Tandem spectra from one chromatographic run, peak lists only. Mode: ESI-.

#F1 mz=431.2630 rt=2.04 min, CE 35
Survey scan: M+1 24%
MINOR (5-20%) at m/z 243.130 / 375.240 / 328.842.
MAJOR (20-50%) at m/z 282.994 / 112.985 / 398.967 / 293.211 / 124.121.
DOMINANT (above 50% of base peak) at m/z 295.227 / 363.214.

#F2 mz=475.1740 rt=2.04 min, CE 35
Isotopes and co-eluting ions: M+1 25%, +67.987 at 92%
TRACE (below 5%) at m/z 339.220 / 126.902 / 145.187 / 292.792 / 377.188 / 464.984 / 366.955 / 73.070 / 177.931 / 462.198.
MINOR (5-20%) at m/z 407.185 / 271.226.
DOMINANT (above 50% of base peak) at m/z 339.198.

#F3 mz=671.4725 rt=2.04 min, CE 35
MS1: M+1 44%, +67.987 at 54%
TRACE (below 5%) at m/z 183.011 / 305.215.
MINOR (5-20%) at m/z 295.226 / 297.242.
DOMINANT (above 50% of base peak) at m/z 339.198.

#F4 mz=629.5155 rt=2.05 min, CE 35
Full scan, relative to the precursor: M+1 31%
TRACE (below 5%) at m/z 296.230 / 319.231 / 599.084 / 556.341 / 555.721 / 134.087.
MINOR (5-20%) at m/z 295.227 / 279.232.
DOMINANT (above 50% of base peak) at m/z 297.242.

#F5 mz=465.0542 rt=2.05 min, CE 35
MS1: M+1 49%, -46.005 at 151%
MINOR (5-20%) at m/z 100.073 / 198.865.
MAJOR (20-50%) at m/z 225.024 / 401.038 / 327.019 / 339.198 / 377.002 / 224.027 / 165.040.
DOMINANT (above 50% of base peak) at m/z 223.027 / 358.991.

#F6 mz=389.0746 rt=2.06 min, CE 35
MINOR (5-20%) at m/z 305.345 / 96.960 / 165.039 / 241.758 / 97.917 / 315.384.
MAJOR (20-50%) at m/z 223.027 / 149.009 / 301.004 / 297.046.
DOMINANT (above 50% of base peak) at m/z 282.993 / 321.209 / 299.025.

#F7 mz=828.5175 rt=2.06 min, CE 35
MAJOR (20-50%) at m/z 272.011 / 789.231 / 172.182 / 265.723 / 155.028 / 150.073.
DOMINANT (above 50% of base peak) at m/z 782.517 / 473.281.

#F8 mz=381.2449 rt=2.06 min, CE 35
MINOR (5-20%) at m/z 253.089 / 295.226 / 239.074 / 297.241 / 122.976 / 226.847 / 76.050 / 301.045.
DOMINANT (above 50% of base peak) at m/z 381.249 / 96.959.

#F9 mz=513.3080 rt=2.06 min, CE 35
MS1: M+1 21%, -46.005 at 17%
TRACE (below 5%) at m/z 365.900 / 371.342 / 134.095 / 124.898.
MINOR (5-20%) at m/z 96.960.
DOMINANT (above 50% of base peak) at m/z 513.308.

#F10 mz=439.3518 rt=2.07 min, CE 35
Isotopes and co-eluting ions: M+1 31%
DOMINANT (above 50% of base peak) at m/z 363.138 / 426.356 / 106.930 / 82.900 / 211.823 / 158.044 / 67.951 / 75.030.

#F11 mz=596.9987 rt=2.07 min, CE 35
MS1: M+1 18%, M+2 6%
MINOR (5-20%) at m/z 282.993 / 251.770 / 177.917 / 416.911 / 356.802 / 355.030 / 206.003 / 248.161 / 105.019 / 75.889.
MAJOR (20-50%) at m/z 233.029.
DOMINANT (above 50% of base peak) at m/z 297.242 / 104.999 / 298.245.

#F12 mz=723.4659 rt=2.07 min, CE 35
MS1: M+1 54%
MINOR (5-20%) at m/z 437.397 / 461.399 / 341.750 / 262.053 / 304.775.
DOMINANT (above 50% of base peak) at m/z 723.475 / 319.232.

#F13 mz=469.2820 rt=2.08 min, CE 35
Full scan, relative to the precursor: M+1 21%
TRACE (below 5%) at m/z 225.185 / 112.985 / 423.121 / 407.093 / 261.132 / 187.096 / 406.380 / 119.922 / 248.900 / 140.949 / 101.094 / 194.828 / 160.832 / 150.190.
MINOR (5-20%) at m/z 96.959 / 333.071 / 125.096.
DOMINANT (above 50% of base peak) at m/z 469.282.

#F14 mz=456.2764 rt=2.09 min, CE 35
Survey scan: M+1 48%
MAJOR (20-50%) at m/z 272.229 / 448.978 / 286.175 / 225.026 / 393.235 / 196.927 / 287.174 / 215.129 / 255.924 / 116.141.
DOMINANT (above 50% of base peak) at m/z 321.208.

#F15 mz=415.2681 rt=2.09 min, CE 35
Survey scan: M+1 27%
DOMINANT (above 50% of base peak) at m/z 77.896 / 122.932 / 143.034 / 169.927 / 172.852.

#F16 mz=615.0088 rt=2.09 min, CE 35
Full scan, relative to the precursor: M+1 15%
TRACE (below 5%) at m/z 223.027 / 295.225 / 122.049 / 158.800 / 168.876 / 308.202 / 269.963 / 355.353 / 109.140.
DOMINANT (above 50% of base peak) at m/z 104.999.

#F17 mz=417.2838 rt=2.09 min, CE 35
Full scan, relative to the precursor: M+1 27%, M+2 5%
MAJOR (20-50%) at m/z 369.066 / 304.816 / 374.988 / 341.080.
DOMINANT (above 50% of base peak) at m/z 96.960 / 188.192.

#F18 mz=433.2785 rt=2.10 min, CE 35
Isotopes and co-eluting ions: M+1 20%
MINOR (5-20%) at m/z 94.098 / 311.664 / 165.040 / 200.005 / 77.037 / 271.977 / 154.927.
MAJOR (20-50%) at m/z 112.985.
DOMINANT (above 50% of base peak) at m/z 365.229 / 297.242 / 295.226.

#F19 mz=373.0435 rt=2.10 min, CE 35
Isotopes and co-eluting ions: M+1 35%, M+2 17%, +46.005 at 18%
MINOR (5-20%) at m/z 373.045 / 93.001 / 266.962 / 74.990 / 79.957 / 339.676 / 90.915 / 181.966 / 208.975 / 305.197.
MAJOR (20-50%) at m/z 282.994 / 358.991 / 225.007 / 301.005.
DOMINANT (above 50% of base peak) at m/z 91.021 / 305.214 / 357.012.

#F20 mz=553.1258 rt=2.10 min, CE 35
MINOR (5-20%) at m/z 129.014 / 115.920 / 474.290 / 179.072 / 135.929.
MAJOR (20-50%) at m/z 197.117 / 281.247 / 255.232 / 239.057 / 223.027 / 473.711.
DOMINANT (above 50% of base peak) at m/z 225.006.

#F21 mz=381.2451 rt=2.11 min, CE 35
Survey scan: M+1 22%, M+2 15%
MINOR (5-20%) at m/z 295.227 / 96.960 / 176.899 / 232.927 / 109.059 / 89.993.
DOMINANT (above 50% of base peak) at m/z 381.245.

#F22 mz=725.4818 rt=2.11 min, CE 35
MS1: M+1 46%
MINOR (5-20%) at m/z 255.233 / 125.097 / 295.228 / 293.213 / 225.113 / 321.211 / 181.123 / 213.954 / 187.098 / 130.040.
DOMINANT (above 50% of base peak) at m/z 725.487.

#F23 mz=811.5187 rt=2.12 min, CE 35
MAJOR (20-50%) at m/z 119.970.
DOMINANT (above 50% of base peak) at m/z 424.060 / 112.985 / 376.121 / 561.950 / 138.829 / 143.069 / 115.134 / 115.920 / 122.933 / 118.983 / 107.050.

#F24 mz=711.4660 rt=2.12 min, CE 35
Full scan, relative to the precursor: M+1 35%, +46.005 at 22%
MINOR (5-20%) at m/z 295.228 / 187.098 / 647.339 / 231.042 / 255.233 / 438.389 / 202.927 / 392.736.
MAJOR (20-50%) at m/z 125.097.
DOMINANT (above 50% of base peak) at m/z 711.473.

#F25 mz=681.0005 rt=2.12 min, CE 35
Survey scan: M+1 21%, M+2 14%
TRACE (below 5%) at m/z 589.046 / 489.706 / 319.933 / 248.109 / 577.895 / 80.027 / 209.001 / 92.043 / 140.173 / 234.132 / 155.171 / 162.062 / 129.873 / 138.037.
MAJOR (20-50%) at m/z 170.990.
DOMINANT (above 50% of base peak) at m/z 84.990.

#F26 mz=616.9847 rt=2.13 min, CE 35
MINOR (5-20%) at m/z 375.236 / 444.213 / 84.993 / 284.825 / 129.881 / 179.131 / 157.095 / 226.141.
MAJOR (20-50%) at m/z 84.990 / 481.298 / 571.347 / 462.284.
DOMINANT (above 50% of base peak) at m/z 480.296 / 570.346.

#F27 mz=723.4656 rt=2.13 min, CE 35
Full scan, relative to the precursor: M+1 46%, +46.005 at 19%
MAJOR (20-50%) at m/z 319.231 / 633.729 / 282.958 / 592.547 / 101.031 / 137.908 / 667.478 / 104.037 / 233.080.
DOMINANT (above 50% of base peak) at m/z 723.472.

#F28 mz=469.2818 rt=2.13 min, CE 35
MINOR (5-20%) at m/z 423.121 / 333.071 / 112.985 / 96.959 / 225.185 / 248.961 / 297.241 / 204.067 / 399.341 / 149.958 / 328.391 / 103.945 / 82.962 / 181.061.
DOMINANT (above 50% of base peak) at m/z 469.282.

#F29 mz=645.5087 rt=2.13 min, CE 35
MAJOR (20-50%) at m/z 175.793 / 136.173 / 267.811 / 122.948.
DOMINANT (above 50% of base peak) at m/z 271.226 / 295.227 / 182.990 / 416.337 / 455.385 / 133.931.

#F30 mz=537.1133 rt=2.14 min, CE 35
MINOR (5-20%) at m/z 248.958 / 532.417 / 73.054 / 262.744 / 272.333 / 285.253 / 87.116.
MAJOR (20-50%) at m/z 239.059 / 112.985.
DOMINANT (above 50% of base peak) at m/z 223.027.

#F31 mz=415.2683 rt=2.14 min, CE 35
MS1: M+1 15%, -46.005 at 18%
MAJOR (20-50%) at m/z 295.226 / 129.928 / 242.830 / 69.938 / 237.837.
DOMINANT (above 50% of base peak) at m/z 102.056.

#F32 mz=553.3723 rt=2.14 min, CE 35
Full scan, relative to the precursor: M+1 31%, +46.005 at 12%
TRACE (below 5%) at m/z 75.872 / 84.102.
MINOR (5-20%) at m/z 225.006 / 179.107 / 100.933 / 417.176 / 315.143 / 199.931 / 165.182 / 503.213 / 501.882 / 124.855 / 459.876 / 440.426.
MAJOR (20-50%) at m/z 255.231 / 197.117.
DOMINANT (above 50% of base peak) at m/z 553.373.

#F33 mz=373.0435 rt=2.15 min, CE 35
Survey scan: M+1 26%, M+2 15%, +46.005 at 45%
MINOR (5-20%) at m/z 305.213 / 235.814 / 322.788 / 74.990 / 239.826 / 354.076 / 285.292 / 174.989.
MAJOR (20-50%) at m/z 358.992 / 225.006 / 373.044 / 282.994 / 93.001 / 301.004 / 174.955 / 208.976.
DOMINANT (above 50% of base peak) at m/z 357.012 / 91.021.

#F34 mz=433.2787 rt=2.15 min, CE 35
TRACE (below 5%) at m/z 91.021 / 149.971.
MINOR (5-20%) at m/z 297.242 / 295.227.
MAJOR (20-50%) at m/z 149.009 / 365.230.
DOMINANT (above 50% of base peak) at m/z 165.040.

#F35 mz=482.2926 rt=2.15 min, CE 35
TRACE (below 5%) at m/z 135.077 / 177.898 / 93.928 / 437.468.
MINOR (5-20%) at m/z 152.079 / 420.354 / 438.365 / 295.227 / 123.081 / 136.052.
MAJOR (20-50%) at m/z 151.076.
DOMINANT (above 50% of base peak) at m/z 297.242.

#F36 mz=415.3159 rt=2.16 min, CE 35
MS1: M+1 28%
MAJOR (20-50%) at m/z 295.226 / 376.929 / 131.897 / 253.146 / 391.782 / 104.995.
DOMINANT (above 50% of base peak) at m/z 102.055.

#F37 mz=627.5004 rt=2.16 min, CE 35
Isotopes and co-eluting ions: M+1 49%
TRACE (below 5%) at m/z 277.216 / 251.237 / 339.994 / 283.976 / 150.842 / 384.778 / 135.952 / 212.773.
DOMINANT (above 50% of base peak) at m/z 295.226.

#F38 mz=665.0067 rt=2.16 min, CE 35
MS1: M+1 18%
MAJOR (20-50%) at m/z 173.005 / 450.109 / 330.237 / 136.875 / 306.347 / 340.686 / 85.922 / 338.146 / 658.644 / 573.740 / 613.183 / 150.996.
DOMINANT (above 50% of base peak) at m/z 87.008 / 84.990.

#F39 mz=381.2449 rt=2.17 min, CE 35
MAJOR (20-50%) at m/z 244.886 / 85.873 / 166.082 / 278.143 / 198.159 / 342.956 / 344.145 / 229.123 / 184.177 / 87.974.
DOMINANT (above 50% of base peak) at m/z 381.246.

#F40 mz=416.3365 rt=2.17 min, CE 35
MAJOR (20-50%) at m/z 320.134 / 267.937 / 135.844 / 102.931.
DOMINANT (above 50% of base peak) at m/z 84.008.

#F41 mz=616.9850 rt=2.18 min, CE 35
MINOR (5-20%) at m/z 571.346 / 462.283 / 375.238 / 376.237 / 170.991 / 133.059 / 297.334 / 590.333 / 117.933 / 101.888 / 177.903 / 83.013.
MAJOR (20-50%) at m/z 570.346 / 481.298.
DOMINANT (above 50% of base peak) at m/z 480.295 / 84.990.

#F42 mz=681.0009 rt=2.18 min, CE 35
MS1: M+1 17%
TRACE (below 5%) at m/z 616.987 / 439.850 / 442.783 / 166.066 / 166.968 / 466.251 / 272.093 / 167.076 / 457.102 / 261.941.
MAJOR (20-50%) at m/z 170.990.
DOMINANT (above 50% of base peak) at m/z 84.990.

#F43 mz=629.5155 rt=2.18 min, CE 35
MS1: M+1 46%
TRACE (below 5%) at m/z 105.984 / 282.733 / 346.160 / 464.952 / 155.990.
MINOR (5-20%) at m/z 295.227.
DOMINANT (above 50% of base peak) at m/z 297.242.

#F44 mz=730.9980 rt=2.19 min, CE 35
MINOR (5-20%) at m/z 580.398 / 618.153 / 549.264 / 582.540 / 641.059 / 182.199 / 213.782 / 323.041 / 445.400 / 171.104 / 276.969.
MAJOR (20-50%) at m/z 462.288 / 684.435 / 552.339 / 594.382.
DOMINANT (above 50% of base peak) at m/z 134.988.

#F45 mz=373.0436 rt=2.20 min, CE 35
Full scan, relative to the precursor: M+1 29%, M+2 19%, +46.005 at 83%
MINOR (5-20%) at m/z 93.001 / 86.893 / 348.260 / 369.993 / 65.923.
MAJOR (20-50%) at m/z 358.992 / 301.004 / 373.044 / 225.007 / 266.962 / 174.955.
DOMINANT (above 50% of base peak) at m/z 91.021 / 357.012 / 282.994.

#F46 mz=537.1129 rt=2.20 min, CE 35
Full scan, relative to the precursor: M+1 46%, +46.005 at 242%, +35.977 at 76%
MINOR (5-20%) at m/z 112.985 / 91.021 / 359.099 / 364.286 / 275.238 / 510.972 / 526.836 / 170.896.
MAJOR (20-50%) at m/z 239.058.
DOMINANT (above 50% of base peak) at m/z 223.027.

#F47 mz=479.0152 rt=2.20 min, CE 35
DOMINANT (above 50% of base peak) at m/z 225.006 / 173.958 / 195.241 / 177.212 / 197.050.

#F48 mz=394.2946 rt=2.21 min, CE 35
DOMINANT (above 50% of base peak) at m/z 256.036 / 254.896 / 211.196 / 163.999 / 74.913.

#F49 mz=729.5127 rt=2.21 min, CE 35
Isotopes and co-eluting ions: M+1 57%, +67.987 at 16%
MINOR (5-20%) at m/z 324.838.
MAJOR (20-50%) at m/z 329.234.
DOMINANT (above 50% of base peak) at m/z 297.244.

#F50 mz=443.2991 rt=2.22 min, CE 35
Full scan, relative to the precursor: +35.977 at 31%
MAJOR (20-50%) at m/z 238.931 / 337.073 / 75.956 / 166.797 / 127.986.
DOMINANT (above 50% of base peak) at m/z 110.975 / 102.956 / 112.985.

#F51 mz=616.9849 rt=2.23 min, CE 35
MINOR (5-20%) at m/z 170.990 / 366.692 / 130.862 / 214.163 / 295.158 / 126.058 / 172.947.
MAJOR (20-50%) at m/z 84.990 / 481.298 / 571.348 / 375.237 / 462.285.
DOMINANT (above 50% of base peak) at m/z 480.296 / 570.345.

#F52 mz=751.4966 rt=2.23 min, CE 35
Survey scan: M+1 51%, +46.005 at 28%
TRACE (below 5%) at m/z 122.086 / 116.066 / 110.951 / 98.078.
MINOR (5-20%) at m/z 281.247 / 243.122 / 289.317 / 225.112 / 683.645 / 304.291 / 190.820 / 299.167 / 200.254 / 154.137.
DOMINANT (above 50% of base peak) at m/z 751.497.

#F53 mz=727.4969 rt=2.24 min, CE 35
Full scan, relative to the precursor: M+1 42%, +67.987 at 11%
MINOR (5-20%) at m/z 281.249 / 255.233 / 290.887 / 417.326 / 124.164.
MAJOR (20-50%) at m/z 297.244 / 329.233.
DOMINANT (above 50% of base peak) at m/z 727.499 / 295.228 / 112.986.

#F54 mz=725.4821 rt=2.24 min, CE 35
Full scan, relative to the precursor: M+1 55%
MINOR (5-20%) at m/z 255.233 / 281.249 / 178.063 / 590.612 / 205.186 / 490.426 / 401.947 / 130.853 / 83.944 / 96.000 / 112.037 / 114.000 / 89.880.
MAJOR (20-50%) at m/z 125.097.
DOMINANT (above 50% of base peak) at m/z 725.488.

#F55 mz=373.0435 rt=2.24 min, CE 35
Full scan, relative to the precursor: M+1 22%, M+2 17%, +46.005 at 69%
MINOR (5-20%) at m/z 373.042 / 146.961 / 237.044 / 123.962 / 333.200 / 369.909.
MAJOR (20-50%) at m/z 357.013 / 266.963 / 358.992.
DOMINANT (above 50% of base peak) at m/z 282.994 / 301.004 / 91.022.

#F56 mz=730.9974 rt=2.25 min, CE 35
TRACE (below 5%) at m/z 88.102 / 388.089 / 112.939 / 222.774 / 143.066 / 227.060 / 197.082 / 553.065.
MINOR (5-20%) at m/z 462.288 / 220.988 / 684.439 / 297.245 / 552.339 / 594.385 / 298.247 / 158.976.
DOMINANT (above 50% of base peak) at m/z 134.988.

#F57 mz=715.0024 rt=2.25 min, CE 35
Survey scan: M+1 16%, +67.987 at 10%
MINOR (5-20%) at m/z 528.557 / 553.591 / 326.834 / 218.064.
MAJOR (20-50%) at m/z 104.999 / 87.009 / 112.986 / 498.906 / 252.195 / 537.435 / 89.952.
DOMINANT (above 50% of base peak) at m/z 134.988.

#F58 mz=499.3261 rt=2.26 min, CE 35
DOMINANT (above 50% of base peak) at m/z 151.946 / 74.931 / 225.279 / 83.930.

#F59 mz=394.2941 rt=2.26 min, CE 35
MINOR (5-20%) at m/z 125.565 / 132.241 / 148.182 / 93.676 / 69.418 / 203.357 / 70.088 / 149.311 / 153.904 / 117.371.
DOMINANT (above 50% of base peak) at m/z 173.407.

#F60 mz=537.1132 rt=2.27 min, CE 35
MAJOR (20-50%) at m/z 112.985 / 225.007 / 315.821 / 358.991 / 336.811 / 491.195 / 101.064 / 100.076 / 106.939.
DOMINANT (above 50% of base peak) at m/z 223.028.

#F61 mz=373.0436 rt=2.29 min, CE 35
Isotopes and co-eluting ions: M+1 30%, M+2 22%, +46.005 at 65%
MINOR (5-20%) at m/z 146.960 / 210.095 / 248.948 / 332.008 / 232.734.
MAJOR (20-50%) at m/z 327.289 / 266.963 / 91.021 / 357.013 / 174.955.
DOMINANT (above 50% of base peak) at m/z 282.994 / 301.004.

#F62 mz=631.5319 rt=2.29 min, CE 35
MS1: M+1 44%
MINOR (5-20%) at m/z 253.252 / 297.244 / 98.043 / 271.774 / 596.626 / 184.080 / 111.880 / 204.126 / 115.928.
DOMINANT (above 50% of base peak) at m/z 299.258.

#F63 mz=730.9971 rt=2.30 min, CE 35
MINOR (5-20%) at m/z 220.987 / 297.242 / 254.917 / 100.933 / 298.247 / 524.173 / 117.154 / 521.362 / 404.351 / 82.866 / 432.939 / 318.183 / 340.853.
MAJOR (20-50%) at m/z 684.436 / 462.288 / 552.338 / 594.385.
DOMINANT (above 50% of base peak) at m/z 134.988.

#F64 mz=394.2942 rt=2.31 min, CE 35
MINOR (5-20%) at m/z 172.934 / 84.223 / 295.419 / 276.813 / 305.368.
DOMINANT (above 50% of base peak) at m/z 173.411 / 173.401.

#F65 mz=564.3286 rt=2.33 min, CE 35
MINOR (5-20%) at m/z 212.890 / 139.837 / 131.866 / 292.113 / 180.011.
DOMINANT (above 50% of base peak) at m/z 279.232 / 504.307.

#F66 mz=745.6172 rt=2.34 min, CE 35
MINOR (5-20%) at m/z 97.881.
MAJOR (20-50%) at m/z 499.104 / 253.253 / 158.974 / 400.866 / 186.026 / 343.061 / 219.021 / 200.802 / 169.793 / 153.116 / 127.979.
DOMINANT (above 50% of base peak) at m/z 299.258 / 677.419.

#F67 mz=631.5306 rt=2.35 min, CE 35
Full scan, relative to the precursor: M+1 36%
MINOR (5-20%) at m/z 253.252 / 148.851 / 158.974 / 270.016 / 132.834 / 397.339 / 79.932 / 84.003 / 335.707 / 132.031.
DOMINANT (above 50% of base peak) at m/z 299.258.

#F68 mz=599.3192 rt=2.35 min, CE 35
MINOR (5-20%) at m/z 143.834 / 428.275 / 446.336 / 501.953 / 172.900 / 246.154.
MAJOR (20-50%) at m/z 553.319 / 299.259 / 463.270.
DOMINANT (above 50% of base peak) at m/z 599.319 / 283.262.

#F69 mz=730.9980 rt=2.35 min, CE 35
MAJOR (20-50%) at m/z 462.287 / 594.382 / 100.933 / 368.143 / 487.302 / 473.913 / 553.339 / 161.872 / 203.858 / 157.838 / 151.092.
DOMINANT (above 50% of base peak) at m/z 684.435 / 134.988 / 552.339.

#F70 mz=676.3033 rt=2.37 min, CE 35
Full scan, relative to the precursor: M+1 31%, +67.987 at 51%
MINOR (5-20%) at m/z 180.972 / 390.661 / 551.138 / 199.212 / 422.800 / 483.735.
DOMINANT (above 50% of base peak) at m/z 112.985.

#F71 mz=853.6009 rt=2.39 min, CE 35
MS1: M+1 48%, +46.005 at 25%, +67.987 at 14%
TRACE (below 5%) at m/z 329.231 / 139.112 / 167.107 / 710.536 / 171.102 / 652.828 / 708.528 / 201.254 / 458.175 / 463.829 / 159.169 / 120.132 / 182.962.
MINOR (5-20%) at m/z 255.232 / 281.246 / 541.373 / 185.117.
DOMINANT (above 50% of base peak) at m/z 853.601.

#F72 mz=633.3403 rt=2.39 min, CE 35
MAJOR (20-50%) at m/z 493.545 / 451.189 / 127.956 / 449.720 / 155.851 / 457.188 / 472.697 / 266.062 / 227.764 / 138.181 / 369.332.
DOMINANT (above 50% of base peak) at m/z 112.985.

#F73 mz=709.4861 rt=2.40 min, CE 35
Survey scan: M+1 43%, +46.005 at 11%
MINOR (5-20%) at m/z 281.248 / 171.103 / 555.391 / 255.232 / 445.245 / 199.098 / 581.503 / 161.206 / 497.876 / 649.626 / 97.031 / 121.842 / 155.108 / 214.164 / 471.227 / 330.972 / 170.810.
DOMINANT (above 50% of base peak) at m/z 709.492.

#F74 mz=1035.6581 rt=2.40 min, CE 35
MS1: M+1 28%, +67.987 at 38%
MINOR (5-20%) at m/z 437.718 / 611.940 / 405.900 / 508.988 / 556.432 / 490.855 / 173.977.
MAJOR (20-50%) at m/z 540.330.
DOMINANT (above 50% of base peak) at m/z 480.307 / 255.232.

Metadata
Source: Homo sapiens
Instrument: Obitrap ID-X Tribrid
Study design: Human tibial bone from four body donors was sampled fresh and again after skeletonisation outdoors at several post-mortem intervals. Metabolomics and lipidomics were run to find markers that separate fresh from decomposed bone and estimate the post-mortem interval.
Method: HILIC, negative ESI, metabolomics
Material: tibial bone
Time: 2-10 days (fresh, pre-placement)
Clinical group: deceased body donor
Decomposition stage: Fresh
Dataset: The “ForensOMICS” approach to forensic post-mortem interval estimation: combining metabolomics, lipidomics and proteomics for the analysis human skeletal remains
